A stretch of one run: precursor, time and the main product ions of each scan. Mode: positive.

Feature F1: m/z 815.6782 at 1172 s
* [163.1501,4]
* [184.0695,100]
* [185.0720,7]
* [207.9930,17]
* [339.2798,5]
* [376.2811,5]
* [629.5379,16]
* [630.5373,10]
* [631.5574,12]
* [632.5491,5]
* [633.5690,13]
* [634.5682,6]
* [815.6823,5]

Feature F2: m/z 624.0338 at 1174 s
* [393.9684,5]
* [455.9885,4]
* [475.9939,5]
* [477.9885,7]
* [540.0046,20]
* [558.0157,5]
* [622.0293,100]

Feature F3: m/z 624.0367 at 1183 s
* [393.9697,5]
* [475.9926,5]
* [477.9886,8]
* [540.0044,17]
* [558.0117,5]
* [622.0284,100]

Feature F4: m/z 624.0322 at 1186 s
* [477.9893,7]
* [540.0059,19]
* [558.0157,5]
* [622.0306,100]

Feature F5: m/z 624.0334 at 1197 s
* [393.9679,5]
* [413.9770,5]
* [455.9856,4]
* [475.9957,5]
* [477.9888,6]
* [540.0067,19]
* [558.0166,5]
* [622.0289,100]

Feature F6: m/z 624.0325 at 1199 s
* [393.9688,6]
* [477.9911,7]
* [540.0065,17]
* [558.0166,6]
* [622.0294,100]

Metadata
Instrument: maXis
Run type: blank
Method: aqueous extract, maXis
Data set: Human dataset
MassIVE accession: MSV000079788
